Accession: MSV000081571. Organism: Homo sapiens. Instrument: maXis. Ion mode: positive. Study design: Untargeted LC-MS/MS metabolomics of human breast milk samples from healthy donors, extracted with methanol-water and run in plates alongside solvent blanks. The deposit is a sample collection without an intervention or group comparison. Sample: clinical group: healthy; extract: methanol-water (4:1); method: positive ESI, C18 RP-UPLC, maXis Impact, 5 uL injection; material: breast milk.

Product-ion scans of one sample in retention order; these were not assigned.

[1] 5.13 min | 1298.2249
mz_array: [438.2335,226.1180,439.2373,436.2545,183.1478,341.1802,323.1729,211.1403,624.3680,422.2395,187.1420,437.2565,470.2443,227.1222,342.1836,1059.6155,552.3212,440.2492,511.2862,245.1324,834.5132,295.1770,905.4769,507.2234,598.3054,244.1253,599.3077,305.1613]
intensity_array: [999,349,234,228,200,170,148,122,121,111,105,98,95,90,88,85,83,81,79,77,68,67,63,63,61,57,53,53]

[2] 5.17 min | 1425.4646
mz_array: [226.1173,436.2528,323.1721,533.3084,511.2843,211.1446,470.2438,1020.5466,624.3666,888.4779,341.1781,887.4871,1059.6143,1021.5547,309.1534,198.1269,534.3049,697.3707,806.4156,598.3022,325.1861,606.3651,905.4849,183.1465,355.1794,437.2614,1143.6523,397.2256]
intensity_array: [999,552,449,357,322,311,311,310,298,280,256,256,244,237,181,180,175,175,173,166,158,157,157,154,150,147,146,137]

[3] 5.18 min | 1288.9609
mz_array: [226.1189,911.4999,410.2379,211.1445,268.1670,1074.5566,912.5033,1075.5491,566.3253,367.2317,436.2551,453.2439,677.4005,776.4669,584.3062,1167.6077,363.1661,183.1516,340.1628,588.2745,437.2185,889.5499,169.0967,682.3671,584.8102,425.2523,549.3406,942.4926]
intensity_array: [999,622,489,482,394,367,344,343,284,268,265,263,255,255,255,255,252,246,225,223,220,207,206,205,194,189,183,182]

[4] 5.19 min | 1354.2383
mz_array: [578.3004,226.1202,566.3301,1167.6061,367.2313,473.2372,410.2407,268.1644,1334.6702,1335.6859,453.2462,211.1456,244.1676,183.1483,480.3142,1171.6212,776.4670,1168.6123,682.3611,1172.6140,683.3694,437.2162,623.2812,579.3006,788.4326,889.5565,465.2148,848.3856]
intensity_array: [999,932,884,807,790,762,754,663,648,633,623,538,525,519,518,515,489,484,484,471,455,432,409,388,388,382,378,372]

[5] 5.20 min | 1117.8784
mz_array: [226.1193,211.1445,183.1485,360.1903,340.1620,282.1786,268.1663,381.2141,410.2393,1072.5996,584.3111,889.5532,776.4602,367.2325,584.8063,245.1329,115.0859,436.2621,699.3451,566.3314,733.4244,862.4636,523.3238,169.0981,227.1219,453.2458,863.4667,244.1619]
intensity_array: [999,935,635,579,578,552,525,443,417,362,357,352,349,326,300,296,294,294,290,285,285,282,278,274,267,264,264,255]

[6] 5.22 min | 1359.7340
mz_array: [473.2397,226.1180,584.3085,268.1643,244.1665,410.2417,1171.6138,578.2986,1167.6058,1172.6160,623.2827,1334.6711,1335.6792,211.1444,183.1493,367.2318,480.3179,682.3671,682.8696,566.3334,453.2438,169.0984,636.2971,233.1294,584.8066,245.1282,465.2108,344.1942]
intensity_array: [999,983,891,804,768,751,686,672,581,578,569,557,556,532,521,520,490,458,455,429,403,390,378,372,369,356,356,350]

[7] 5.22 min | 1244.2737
mz_array: [226.1189,341.1814,286.1395,268.1286,399.2237,381.2120,1172.1130,1172.6162,1171.6101,211.1446,183.1486,371.2289,342.1849,1173.1144,598.2979,436.2574,507.2221,1060.5919,470.2455,198.1234,227.1199,382.2159,400.2245,323.1703,624.3681,634.3221,287.1409,363.2015]
intensity_array: [999,694,550,525,458,426,345,288,284,215,213,208,197,166,147,146,140,140,130,129,129,128,113,110,103,98,97,90]

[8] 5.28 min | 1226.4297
mz_array: [547.2883,660.3693,519.2919,337.1505,661.3749,226.1174,823.4344,632.3759,410.2421,566.3290,824.4329,548.2908,183.1491,683.3770,211.1435,367.2336,268.1655,846.4354,282.1814,453.2431,480.3191,434.2030,1167.6108,889.5416,584.3108,324.2324,636.3099,633.3735]
intensity_array: [999,828,543,463,372,362,357,327,294,265,257,245,234,226,219,214,195,175,172,167,166,160,142,138,138,133,132,123]

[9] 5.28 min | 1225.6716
mz_array: [660.3706,547.2888,337.1509,823.4353,519.2922,226.1191,661.3745,410.2401,632.3776,548.2916,566.3286,434.2031,683.3777,367.2326,211.1446,268.1660,824.4391,1167.6128,584.3074,244.1659,183.1499,677.3925,268.1292,788.4362,453.2422,846.4413,633.3767,340.1746]
intensity_array: [999,983,500,434,432,368,363,348,292,267,250,244,237,206,200,194,190,189,189,178,174,156,155,153,152,145,143,133]

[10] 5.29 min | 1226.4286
mz_array: [660.3733,547.2901,519.2962,337.1515,661.3752,548.2930,823.4330,183.1480,226.1180,410.2400,211.1452,268.1661,683.3721,824.4429,632.3802,340.1622,1167.6154,434.2004,566.3309,520.2928,282.1802,584.3023,889.5456,367.2314,776.4680,453.2389,169.0953,975.5538]
intensity_array: [999,987,464,446,318,304,282,260,239,238,229,228,214,198,185,155,154,153,144,142,141,137,129,122,109,108,107,106]

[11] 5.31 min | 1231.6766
mz_array: [226.1193,547.2873,660.3721,337.1527,211.1434,341.1823,519.2935,548.2903,661.3855,183.1475,823.4256,268.1279,549.3008,268.1658,286.1440,244.1684,434.2129,453.2519,410.2381,436.2491,1168.6241,632.3741,245.1335,682.3719,598.3016,381.2189,227.1200,824.4427]
intensity_array: [999,837,707,678,464,459,445,328,325,308,262,218,215,215,208,199,198,191,190,188,186,183,182,174,167,162,161,159]

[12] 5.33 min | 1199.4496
mz_array: [226.1180,268.1282,286.1422,381.2143,323.1690,511.2859,436.2534,399.2280,183.1486,226.1517,227.1212,115.0863,341.1786,211.1430,598.3131,327.1655,466.2423,862.4733,454.2437,507.2248,205.1158,1059.6296,547.2872,185.0909,470.2529,905.4779,356.1977,324.1792]
intensity_array: [999,461,411,408,401,374,372,330,298,265,259,240,230,226,216,203,182,176,173,173,173,172,171,165,155,153,150,144]

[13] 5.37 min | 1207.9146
mz_array: [226.1197,358.1937,583.3109,211.1442,136.0771,183.1476,779.4276,217.1308,227.1091,367.2351,584.3077,197.1258,344.1979,889.5496,268.1682,169.0993,310.2071,366.1359,359.2145,566.3297,567.3439,382.2472,115.0848,323.1714,453.2424,243.1517,437.2448,261.1259]
intensity_array: [999,776,642,472,395,375,331,278,275,265,250,245,222,217,212,202,196,180,178,177,168,159,156,155,151,150,150,143]

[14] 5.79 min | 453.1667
mz_array: [268.2638,453.1674,269.2639,179.0066,329.0991,207.0159,296.0206,273.9964,278.9584,219.0931,243.9239,217.0399,292.1235,317.0065,135.0799,318.9365,171.0101,221.0275,270.2648,372.8259,437.1896,223.0555,275.1476,276.9630,213.9613,360.0999,253.0694,400.1026]
intensity_array: [999,267,224,87,84,82,71,70,69,68,67,67,66,64,62,62,61,59,58,56,56,55,55,55,54,54,53,52]

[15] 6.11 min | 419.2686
mz_array: [265.1304,247.1220,229.1155,211.1024,248.1270,283.1437,167.0213,359.0653,199.0385,250.9132,206.9941,266.1348,179.9571,100.9532,144.9846,341.1931,261.0221,140.0732,289.1255,298.0127,121.0262,206.9600,270.1364,254.9848,177.0067,169.0847,234.0683,325.0751]
intensity_array: [999,616,174,138,68,68,59,58,56,52,50,47,46,45,43,42,41,40,40,40,40,39,39,38,37,36,36,36]

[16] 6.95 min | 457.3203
mz_array: [275.1530,293.1640,257.1429,239.1336,276.1549,277.1859,294.1694,311.1747,277.1519,258.1522,293.1306,240.1346,278.1914]
intensity_array: [999,389,249,145,105,45,31,31,21,17,14,13,12]

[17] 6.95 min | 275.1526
mz_array: [275.1527,257.1422,239.1304,146.9968,258.1446,231.0898,110.9734,149.0244,149.0074,241.1664,99.9844,165.0075,179.0597,240.1380,187.0257,167.0181,201.0837,197.0163,147.0261,243.1471,144.9856,213.0693,264.8932,217.1126,257.2000]
intensity_array: [999,312,199,38,29,26,23,23,22,22,18,18,18,18,17,13,13,13,13,12,12,11,11,11,11]

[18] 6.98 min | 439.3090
mz_array: [275.1544,293.1635,257.1425,239.1295,276.1536,122.1177,258.1460,201.1851,232.9294,266.2809,289.0526,275.0544,277.1599,351.0623]
intensity_array: [999,419,290,280,117,43,42,33,28,27,27,26,26,26]

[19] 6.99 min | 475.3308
mz_array: [275.1520,293.1646,257.1418,276.1536,239.1302,294.1713,260.0555,473.3500,240.2196,237.0225,277.1530,215.0718,229.9755,417.2016,190.9628,201.0101,180.9342,459.1215,95.0845,458.0935,284.2836,312.1811,201.9249]
intensity_array: [999,380,254,152,122,59,56,54,51,50,49,44,41,41,40,40,37,36,36,36,35,35,33]

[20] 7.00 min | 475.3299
mz_array: [275.1520,293.1633,239.1320,257.1443,294.1651,276.1594,258.1478,240.1352,149.0180,236.9284,295.1656,307.1025,301.1539,473.3271,201.0069,311.3842,278.1609,255.1277,427.0632,291.8608,190.9604,151.0099,266.2844,334.0489,354.9706,376.9232,302.1693,155.0125]
intensity_array: [999,376,330,175,160,146,108,62,53,51,43,42,41,40,40,39,39,35,34,33,33,32,31,31,31,31,31,31]

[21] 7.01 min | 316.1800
mz_array: [275.1546,293.1643,239.1362,257.1408,276.1610,149.0596,271.1003,258.1436,311.1718,253.0888,106.0408,312.1746,98.9850,163.0280,209.0562,294.1685,179.0244,272.1089,132.9953,163.0059,162.9699,298.1675,277.1774,309.1380,151.0391,229.0521,269.0860,277.1452]
intensity_array: [999,374,302,185,155,120,106,92,68,65,63,55,55,50,49,49,47,47,45,41,40,39,36,35,35,34,34,34]

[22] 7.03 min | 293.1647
mz_array: [275.1521,257.1409,239.1325,293.1662,276.1544,258.1465,277.1621,277.2012,105.0046,176.9472,207.1422,136.9305,155.0990,141.0719,278.1852,257.2859,275.2051]
intensity_array: [999,374,357,242,104,80,46,44,43,40,40,39,37,35,34,32,32]

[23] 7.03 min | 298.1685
mz_array: [275.1542,257.1419,293.1602,277.1826,239.1343,276.1554,293.2096,259.1687,245.0775,110.9721,207.0674,278.1510,134.9783,135.9768,107.0801,173.8946,283.0335,198.9715,201.0424,275.3455,256.9717,295.1650]
intensity_array: [999,468,434,211,192,143,111,79,71,62,60,60,59,56,55,55,52,51,48,48,47,46]

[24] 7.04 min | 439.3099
mz_array: [275.1526,293.1629,276.1571,257.1425,239.1309,266.2830,275.1994,240.1354,163.1283,359.7589,107.0563,294.1704,267.2860,373.9741,307.1044,353.1231,295.1497,255.1171,437.1675,231.0808,258.1537,257.9418,420.2930]
intensity_array: [999,331,237,154,150,108,79,77,61,53,48,48,45,44,43,43,38,38,38,37,36,34,34]

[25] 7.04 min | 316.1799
mz_array: [275.1536,293.1635,239.1324,257.1434,149.0586,276.1575,311.1707,271.0957,162.0051,175.0322,146.9953,153.0207,235.9212,146.0972,125.9948,151.0208,130.9783,287.8752,165.0154,230.1004,267.0756,151.0441,277.1564]
intensity_array: [999,408,212,173,145,134,72,70,67,46,41,39,39,39,37,37,33,33,31,31,31,29,29]

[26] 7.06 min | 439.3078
mz_array: [275.1545,257.1426,293.1632,266.2900,276.1541,311.1783,289.0698,239.1320,201.0754,339.3541,336.9455,299.2808,95.0940,303.1894,206.9306,136.9275,176.9377,259.0505,135.0005,291.2357,213.8875,269.0359,393.9752,258.1364,388.9398,325.1096,164.9808,201.0502]
intensity_array: [999,559,502,246,134,113,105,103,85,77,76,75,72,65,65,63,62,62,61,60,59,58,58,56,56,54,54,54]

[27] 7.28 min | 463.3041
mz_array: [294.3158,312.3266,392.2888,295.3232,463.3099,448.3206,301.1647,292.3045,155.0092,97.9943,142.0345,98.0916,274.0552,354.9824,216.0036,294.0975,284.9068,224.9176,237.9728,257.1383,298.9547]
intensity_array: [999,175,113,61,55,36,30,28,26,24,22,22,18,18,18,17,16,16,16,15,14]

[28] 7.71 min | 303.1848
mz_array: [303.1842,285.1727,267.1594,286.1788,231.0920,113.0631,139.0630,210.1011,137.1318,170.9960,252.1999,131.0536,177.0458,268.1687,133.0207,84.9556]
intensity_array: [999,325,207,61,35,32,32,31,31,30,29,28,27,26,25,24]

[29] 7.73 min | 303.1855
mz_array: [303.1841,267.1631,285.1714,286.1759,115.1208,205.9068,190.9660,207.1011,255.1390,128.9892,251.1154,175.1444,187.0376,198.9596,202.1737,295.1984,257.2283,84.9591,230.8625]
intensity_array: [999,265,265,96,38,37,36,35,32,32,31,31,30,29,29,29,26,26,26]

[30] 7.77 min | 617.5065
mz_array: [540.0033,558.0163,617.5091,184.0686,289.9477,455.9936,393.9736,351.9623,331.1363,280.2771,285.1942,299.1403,287.9514,290.9256,479.0238,309.9487,336.9474,439.1068,203.0809,99.9929,519.9963,304.9402,331.1038,352.9414,494.1875,314.9454,564.9711,540.0605]
intensity_array: [999,690,476,275,235,210,167,164,157,153,152,148,139,139,131,127,125,125,122,118,115,112,112,109,109,104,102,101]

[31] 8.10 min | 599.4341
mz_array: [337.2050,319.1941,355.2176,338.2087,339.2351,339.2112,320.1968,356.2205,313.2750,357.2249,259.1271,365.1011,321.2344,264.2770,197.0754,327.1501,331.2269,296.0982,340.3622,360.2164,541.2316]
intensity_array: [999,277,250,214,44,41,35,28,14,14,14,13,13,13,12,11,11,10,10,10,10]

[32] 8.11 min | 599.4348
mz_array: [337.2051,355.2162,319.1948,338.2097,320.2082,339.2068,356.2171,357.2357,123.1274,340.2868,340.1963,303.2144,151.9828,579.2032,353.9119,522.2551,584.0690,135.0758,128.0763,361.2081,426.3020,561.2777,186.1217,299.0140,437.1015,249.0454,431.0357,358.9142]
intensity_array: [999,258,198,159,29,29,20,20,18,18,16,16,15,15,15,14,14,14,14,14,13,13,13,12,12,12,12,12]

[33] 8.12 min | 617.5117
mz_array: [617.5083,540.0076,335.1746,353.1786,477.9906,313.2702,337.1916,184.0721,558.0334,455.9900,351.1619,351.9631,255.0720,338.1667,209.1437,229.9987,475.9991,255.1088,217.0243,209.0760,278.0974,331.9484,208.9695,236.2446,227.0390,337.1661,314.2775,352.0912]
intensity_array: [999,479,379,193,191,176,168,166,162,158,155,146,143,132,130,130,124,115,114,113,113,110,109,109,108,108,106,106]

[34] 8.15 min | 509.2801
mz_array: [509.2818,453.2255,320.1107,325.2045,419.2149,296.0810,335.1661,189.0093,288.1160,321.1522,496.3336,167.0190,184.9978,363.9761,177.0251,206.9932,219.0062]
intensity_array: [999,133,105,91,72,70,69,61,61,59,59,58,58,55,54,53,53]

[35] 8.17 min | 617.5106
mz_array: [617.5084,540.0009,335.1644,337.1753,109.1000,339.1598,143.0073,353.1831,189.0015,264.2675,170.9896,532.9852,227.0469,295.0976,413.9900,478.0021,339.2894,352.1920,331.0010,553.9677,274.0229,572.4750,189.0228,174.9854,292.2280,254.9362,339.1874,509.2778]
intensity_array: [999,484,285,186,167,166,137,131,122,122,116,115,113,113,112,111,107,105,104,103,101,101,99,95,95,94,94,91]

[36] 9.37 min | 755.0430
mz_array: [184.0734,621.4150,175.1335,505.3324,563.3779,679.4559,389.2462,184.1044,617.5134,466.3314,363.2900,390.2552,347.2516,448.2951,197.1301,737.5057,233.1748,121.0983,109.0920,571.5306,262.2661,367.2682,361.2713,164.1974,349.2708,161.1402,618.5117,219.2060]
intensity_array: [999,136,135,119,109,99,95,84,82,80,76,74,73,73,71,71,69,67,66,64,63,62,61,59,59,58,58,57]

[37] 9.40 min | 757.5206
mz_array: [184.0739,757.5198,124.9971,233.1752,447.2876,755.4467,389.2485,622.4251,679.4745,390.2575,184.1173,185.0862,563.3850,743.0370,392.2855,737.5133,186.0779,186.1286,561.3591,738.4971]
intensity_array: [999,232,22,21,20,18,18,17,17,16,14,14,14,13,13,11,10,10,10,10]

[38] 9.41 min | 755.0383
mz_array: [184.0729,389.2490,233.1747,505.3373,332.2074,679.4620,117.0917,363.2832,563.3799,361.2708,737.4934,622.4163,621.4222,309.3047,618.5199,105.0741,564.3895,169.0311,294.3173,180.9211,271.1005,617.5061,205.1076,551.5068,696.5898,171.1151,222.9316,367.3214]
intensity_array: [999,185,177,164,146,144,130,122,118,109,106,105,104,103,95,83,83,82,78,76,75,75,67,66,64,61,61,61]

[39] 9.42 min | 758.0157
mz_array: [184.0735,758.0159,185.0739,86.0994,756.5010,618.5076,505.3261,488.3379,184.1246,564.3743,621.4170,617.5022,447.2934,117.0927,738.5122,677.4473,233.1745,295.3180,418.8048,104.1079,98.9874,291.2440,395.3637,743.5275,756.4225,679.4555,737.4984]
intensity_array: [999,145,59,39,33,20,19,19,18,18,17,17,16,15,15,14,13,12,12,12,12,12,12,11,11,10,10]

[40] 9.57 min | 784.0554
mz_array: [184.0735,185.0751,117.0913,603.5317,563.3724,601.5307,447.2969,389.2633,505.3367,125.0014,524.3714,737.4993,679.4595,602.5143,561.3676,175.1313,448.3005,97.0677,617.5092,115.0754,331.2058,503.3244,291.2221,233.1746,618.5192,390.2510,185.1225,135.1182]
intensity_array: [999,73,39,36,35,34,29,28,28,24,23,20,19,18,18,17,16,16,16,16,14,14,13,13,13,13,12,11]

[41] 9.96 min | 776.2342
mz_array: [355.0722,299.0609,359.0278,429.0830,356.0722,281.0526,371.1036,223.0644,300.0574,431.0909,373.0765,285.0157,430.0975,301.0525,357.0702,372.1041,175.1316,266.9973,503.0964,268.0095,239.1004,149.0461,361.0298,233.1753,225.0510,286.0153,341.0211,185.0718]
intensity_array: [999,597,552,302,269,239,237,235,189,189,146,122,117,100,99,93,87,75,75,74,74,72,72,72,71,67,67,67]

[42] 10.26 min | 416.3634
mz_array: [151.0758,416.3636,191.1077,150.0692,152.0771,122.0697,123.0803,177.0941,163.1102,172.0881,165.0955,137.0621,206.1314,163.0587,355.1651,174.1022,155.0401,332.2625,161.0947,205.1215,149.0951]
intensity_array: [999,294,257,187,82,76,59,55,49,38,36,35,35,34,34,32,31,30,30,27,26]
